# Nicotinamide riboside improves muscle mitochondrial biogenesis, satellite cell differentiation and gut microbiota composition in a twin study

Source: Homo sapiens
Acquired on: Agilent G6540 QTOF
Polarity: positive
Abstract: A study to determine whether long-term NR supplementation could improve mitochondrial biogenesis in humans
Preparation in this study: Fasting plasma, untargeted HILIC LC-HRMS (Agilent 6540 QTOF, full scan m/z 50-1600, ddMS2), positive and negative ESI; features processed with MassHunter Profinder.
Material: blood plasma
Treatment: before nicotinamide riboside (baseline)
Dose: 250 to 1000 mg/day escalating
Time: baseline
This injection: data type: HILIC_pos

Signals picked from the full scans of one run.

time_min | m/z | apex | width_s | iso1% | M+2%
10.84 | 243.290 | 4.5e2 | 3 | - | -
10.84 | 337.325 | 4.0e2 | 6 | - | -
10.85 | 700.627 | 9.9e2 | 4 | 53 | -
10.85 | 794.718 | 6.5e2 | 7 | 63 | -
10.85 | 846.748 | 5.2e2 | 3 | 78 | -
10.85 | 898.777 | 4.2e2 | 7 | - | -
10.86 | 111.055 | 5.5e2 | 13 | - | -
10.86 | 806.722 | 4.9e2 | 7 | - | -
10.86 | 513.421 | 4.9e2 | 4 | - | -
10.86 | 782.722 | 4.4e2 | 6 | - | -
10.86 | 836.763 | 4.0e2 | 7 | - | -
10.87 | 820.737 | 1.0e3 | 6 | 75 | -
10.87 | 848.769 | 6.6e2 | 10 | 53 | -
10.87 | 684.604 | 5.2e2 | 7 | - | -
10.87 | 796.735 | 5.1e2 | 7 | - | -
10.87 | 808.735 | 4.8e2 | 10 | - | -
10.87 | 257.222 | 4.0e2 | 8 | - | -
10.88 | 834.751 | 6.6e2 | 6 | - | -
10.88 | 326.340 | 5.2e2 | 7 | - | -
10.88 | 381.339 | 4.8e2 | 8 | - | -
10.88 | 809.736 | 4.3e2 | 3 | - | -
10.88 | 701.634 | 4.2e2 | 10 | - | -
10.89 | 822.751 | 7.3e2 | 7 | 44 | -
10.89 | 123.097 | 4.2e2 | 4 | - | -
10.90 | 902.817 | 7.7e2 | 9 | - | -
10.90 | 251.185 | 5.8e2 | 16 | - | -
10.90 | 900.798 | 4.3e2 | 9 | - | -
10.91 | 378.322 | 5.6e2 | 6 | - | -
10.91 | 874.784 | 5.5e2 | 10 | - | -
10.92 | 364.309 | 6.1e2 | 6 | - | -
10.92 | 325.197 | 5.6e2 | 6 | - | -
10.93 | 125.090 | 4.5e2 | 5 | - | -
10.93 | 876.796 | 4.4e2 | 10 | - | -
10.94 | 358.092 | 7.6e2 | 10 | - | -
10.94 | 279.162 | 4.9e2 | 5 | - | -
10.94 | 295.212 | 3.9e2 | 5 | - | -
10.95 | 211.168 | 5.9e2 | 6 | - | -
10.95 | 422.355 | 4.8e2 | 7 | - | -
10.95 | 110.059 | 4.0e2 | 10 | - | -
10.96 | 149.023 | 5.5e2 | 8 | - | -
10.96 | 419.315 | 4.0e2 | 17 | - | -
10.97 | 566.571 | 5.2e2 | 11 | - | -
10.97 | 422.346 | 4.9e2 | 9 | - | -
10.97 | 372.269 | 3.9e2 | 4 | - | -
10.98 | 344.226 | 3.7e2 | 9 | - | -
10.99 | 409.372 | 7.0e2 | 9 | - | -
10.99 | 601.474 | 6.1e2 | 10 | - | -
10.99 | 251.155 | 5.4e2 | 19 | - | -
10.99 | 283.179 | 4.0e2 | 12 | - | -
11.00 | 334.308 | 8.0e2 | 4 | - | -
11.00 | 665.461 | 6.6e2 | 8 | - | -
11.00 | 408.330 | 6.0e2 | 4 | - | -
11.00 | 607.390 | 5.7e2 | 12 | - | -
11.00 | 235.132 | 4.1e2 | 9 | - | -
11.01 | 196.126 | 6.1e2 | 4 | - | -
11.01 | 412.254 | 5.0e2 | 16 | - | -
11.01 | 379.323 | 4.5e2 | 11 | - | -
11.01 | 240.084 | 4.2e2 | 8 | - | -
11.02 | 618.368 | 5.5e2 | 5 | - | -
11.02 | 318.025 | 5.4e2 | 12 | - | -
11.02 | 502.372 | 4.2e2 | 6 | - | -
11.03 | 675.676 | 9.3e2 | 20 | 55 | -
11.03 | 325.202 | 7.6e2 | 2 | - | -
11.03 | 138.102 | 4.2e2 | 7 | - | -
11.03 | 382.246 | 4.0e2 | 6 | - | -
11.03 | 172.133 | 4.0e2 | 6 | - | -
11.04 | 89.060 | 7.4e2 | 26 | - | -
11.04 | 306.278 | 5.3e2 | 12 | - | -
11.04 | 382.240 | 4.4e2 | 7 | - | -
11.04 | 288.254 | 4.0e2 | 9 | - | -
11.05 | 326.340 | 8.4e2 | 16 | - | -
11.05 | 372.349 | 6.8e2 | 10 | - | -
11.05 | 213.146 | 4.4e2 | 9 | - | -
11.05 | 313.327 | 4.1e2 | 11 | - | -
11.06 | 326.343 | 8.5e2 | 10 | - | -
11.06 | 270.281 | 4.4e2 | 6 | - | -
11.06 | 327.345 | 3.9e2 | 9 | - | -
11.06 | 673.529 | 3.7e2 | 10 | - | -
11.07 | 621.382 | 5.2e2 | 15 | - | -
11.07 | 645.493 | 4.7e2 | 19 | - | -
11.07 | 92.933 | 3.7e2 | 7 | - | -
11.08 | 178.159 | 5.8e2 | 17 | - | -
11.08 | 688.518 | 5.6e2 | 38 | - | -
11.08 | 297.242 | 4.8e2 | 12 | - | -
11.08 | 131.082 | 4.4e2 | 7 | - | -
11.08 | 508.541 | 3.9e2 | 15 | - | -
11.09 | 344.230 | 8.4e2 | 6 | - | -
11.09 | 714.587 | 4.1e2 | 19 | - | -
11.09 | 498.401 | 4.0e2 | 15 | - | -
11.10 | 620.375 | 7.8e2 | 16 | - | -
11.10 | 230.174 | 5.2e2 | 24 | - | -
11.10 | 432.283 | 5.1e2 | 15 | - | -
11.10 | 183.102 | 4.5e2 | 6 | - | -
11.11 | 282.279 | 1.2e3 | 35 | - | -
11.11 | 145.076 | 7.0e2 | 6 | - | -
11.11 | 283.281 | 4.5e2 | 4 | - | -
11.11 | 532.295 | 4.0e2 | 10 | - | -
11.12 | 364.307 | 5.6e2 | 8 | - | -
11.12 | 466.375 | 5.3e2 | 17 | - | -
11.12 | 429.338 | 5.2e2 | 20 | - | -
11.12 | 298.311 | 4.4e2 | 19 | - | -
11.13 | 256.263 | 9.4e2 | 23 | - | -
11.13 | 372.345 | 8.4e2 | 9 | - | -
11.13 | 392.285 | 7.4e2 | 6 | - | -
11.13 | 216.197 | 6.6e2 | 8 | - | -
11.13 | 300.128 | 4.9e2 | 4 | - | -
11.13 | 162.065 | 4.8e2 | 4 | - | -
11.13 | 442.265 | 4.5e2 | 15 | - | -
11.13 | 460.287 | 4.4e2 | 3 | - | -
11.13 | 563.464 | 3.8e2 | 16 | - | -
11.14 | 171.101 | 5.7e2 | 9 | - | -
11.14 | 311.185 | 5.4e2 | 7 | - | -
11.15 | 226.179 | 1.9e3 | 30 | - | -
11.15 | 230.178 | 7.8e2 | 4 | - | -
11.15 | 309.295 | 6.9e2 | 16 | - | -
11.15 | 312.162 | 3.7e2 | 4 | - | -
11.16 | 557.444 | 7.8e2 | 31 | - | -
11.16 | 277.200 | 7.0e2 | 19 | - | -
11.16 | 284.330 | 4.9e2 | 5 | - | -
11.16 | 290.284 | 4.8e2 | 4 | - | -
11.17 | 363.311 | 9.8e2 | 16 | - | -
11.17 | 279.159 | 6.7e2 | 17 | - | -
11.17 | 319.284 | 6.6e2 | 6 | - | -
11.17 | 547.400 | 6.5e2 | 29 | - | -
11.17 | 520.333 | 5.5e2 | 21 | - | -
11.17 | 206.139 | 5.0e2 | 16 | - | -
11.17 | 392.344 | 4.5e2 | 6 | - | -
11.17 | 703.535 | 4.1e2 | 15 | - | -
11.17 | 294.206 | 4.0e2 | 4 | - | -
11.18 | 453.397 | 1.1e3 | 38 | - | -
11.18 | 334.307 | 6.6e2 | 9 | - | -
11.18 | 462.320 | 6.3e2 | 60 | - | -
11.18 | 313.329 | 5.5e2 | 19 | - | -
11.18 | 228.229 | 5.2e2 | 9 | - | -
11.18 | 258.207 | 4.9e2 | 7 | - | -
11.18 | 208.168 | 4.2e2 | 10 | - | -
11.18 | 607.391 | 3.9e2 | 2 | - | -
11.18 | 152.101 | 3.8e2 | 7 | - | -
11.19 | 337.327 | 6.5e2 | 23 | - | -
11.19 | 484.405 | 5.7e2 | 28 | - | -
11.19 | 138.103 | 5.3e2 | 12 | - | -
11.19 | 225.195 | 5.1e2 | 10 | - | -
11.19 | 528.434 | 5.0e2 | 9 | - | -
11.19 | 396.329 | 4.0e2 | 18 | - | -
11.20 | 601.470 | 7.6e2 | 34 | - | -
11.20 | 325.201 | 7.0e2 | 15 | - | -
11.20 | 172.133 | 5.6e2 | 14 | - | -
11.20 | 134.096 | 5.2e2 | 28 | - | -
11.20 | 572.453 | 5.1e2 | 6 | - | -
11.21 | 163.132 | 4.5e2 | 4 | - | -
11.22 | 256.176 | 8.3e2 | 25 | - | -
11.22 | 213.142 | 6.8e2 | 6 | - | -
11.22 | 283.175 | 6.3e2 | 11 | - | -
11.22 | 498.411 | 5.5e2 | 9 | - | -
11.22 | 326.343 | 5.3e2 | 9 | - | -
11.22 | 410.348 | 5.1e2 | 21 | - | -
11.22 | 716.548 | 4.6e2 | 31 | - | -
11.22 | 341.134 | 4.4e2 | 11 | - | -
11.22 | 280.238 | 3.8e2 | 7 | - | -
11.23 | 758.569 | 4.2e2 | 26 | - | -
11.24 | 352.323 | 6.6e2 | 4 | - | -
11.24 | 181.134 | 6.2e2 | 6 | - | -
11.24 | 107.070 | 4.7e2 | 26 | - | -
11.25 | 388.254 | 7.3e2 | 24 | - | -
11.25 | 143.117 | 5.8e2 | 11 | - | -
11.25 | 300.289 | 5.3e2 | 15 | - | -
11.25 | 216.195 | 4.7e2 | 7 | - | -
11.25 | 288.254 | 4.6e2 | 4 | - | -
11.25 | 183.102 | 4.6e2 | 7 | - | -
11.26 | 195.149 | 9.4e2 | 9 | - | -
11.26 | 347.315 | 7.1e2 | 24 | - | -
11.26 | 290.284 | 6.0e2 | 6 | - | -
11.26 | 476.307 | 5.2e2 | 22 | - | -
11.26 | 255.205 | 4.2e2 | 7 | - | -
11.27 | 300.203 | 8.7e2 | 26 | - | -
11.27 | 364.308 | 6.7e2 | 4 | - | -
11.27 | 213.145 | 6.2e2 | 15 | - | -
11.27 | 228.229 | 5.7e2 | 6 | - | -
11.27 | 311.184 | 5.3e2 | 4 | - | -
11.27 | 256.225 | 5.1e2 | 4 | - | -
11.27 | 407.338 | 4.4e2 | 3 | - | -
11.28 | 608.389 | 5.6e2 | 16 | - | -
11.28 | 319.286 | 5.5e2 | 7 | - | -
11.29 | 924.014 | 5.2e2 | 36 | - | -
11.29 | 272.224 | 4.7e2 | 12 | - | -
11.29 | 182.984 | 4.3e2 | 15 | - | -
11.29 | 172.095 | 4.2e2 | 7 | - | -
11.30 | 365.345 | 8.9e2 | 7 | - | -
11.30 | 344.227 | 7.8e2 | 6 | - | -
11.30 | 402.358 | 5.7e2 | 20 | - | -
11.30 | 349.297 | 4.6e2 | 7 | - | -
11.31 | 64.015 | 7.8e2 | 2 | - | -
11.31 | 244.263 | 4.6e2 | 12 | - | -
11.31 | 223.991 | 4.5e2 | 5 | - | -
11.31 | 419.314 | 3.9e2 | 7 | - | -
11.33 | 209.165 | 5.7e2 | 4 | - | -
11.33 | 242.215 | 5.4e2 | 13 | - | -
11.33 | 240.195 | 4.6e2 | 24 | - | -
11.34 | 369.348 | 4.8e2 | 10 | - | -
11.34 | 392.339 | 4.8e2 | 10 | - | -
